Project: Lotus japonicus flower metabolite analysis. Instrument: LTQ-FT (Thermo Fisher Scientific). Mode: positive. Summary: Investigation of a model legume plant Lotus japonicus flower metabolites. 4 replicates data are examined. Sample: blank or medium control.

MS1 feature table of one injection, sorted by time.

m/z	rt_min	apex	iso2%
256.175	46.89	1.5e4	-
240.180	46.98	2.0e4	-
207.157	47.05	3.9e4	-
271.189	47.07	2.5e4	-
229.139	47.07	7.6e3	-
240.180	47.11	2.0e4	-
283.174	47.16	2.9e3	-
253.219	47.20	5.1e3	-
207.161	47.22	4.2e4	-
240.181	47.24	1.8e4	-
261.132	47.26	3.7e3	-
272.192	47.37	3.2e3	-
272.189	47.46	3.8e3	-
324.208	47.63	3.9e3	-
207.159	47.64	6.3e3	-
324.208	47.88	3.5e3	-
266.228	47.90	2.1e3	-
240.179	47.99	2.4e4	-
250.210	48.02	1.5e4	-
280.248	48.14	2.0e3	-
207.159	48.15	4.7e4	-
295.267	48.21	1.3e4	-
392.288	48.21	2.0e3	-
207.160	48.26	4.0e4	-
250.208	48.32	1.5e4	-
322.295	48.34	1.8e3	-
294.259	48.40	2.5e3	-
240.179	48.49	1.7e4	-
217.103	48.54	1.4e4	-
249.202	48.54	1.7e3	-
266.228	48.60	1.8e3	-
217.103	48.85	1.1e4	-
324.207	48.97	1.8e3	-
217.107	48.98	1.4e4	-
388.253	49.00	3.8e3	-
392.288	49.00	1.8e3	-
229.140	49.06	6.8e3	-
322.295	49.06	1.9e3	-
253.221	49.08	4.7e3	-
239.149	49.17	1.8e3	-
329.236	49.28	2.3e3	-
207.158	49.30	4.2e4	-
240.180	49.30	2.3e4	-
388.253	49.30	2.8e3	-
294.259	49.30	2.4e3	-
372.259	49.43	3.7e3	-
224.184	49.49	4.9e4	-
392.288	49.66	1.8e3	-
294.259	49.68	2.2e3	-
306.265	49.72	2.5e3	-
207.159	49.74	3.9e4	-
271.187	49.78	2.8e4	-
240.181	49.86	2.0e4	-
285.210	49.92	1.8e3	-
207.159	49.98	5.8e3	-
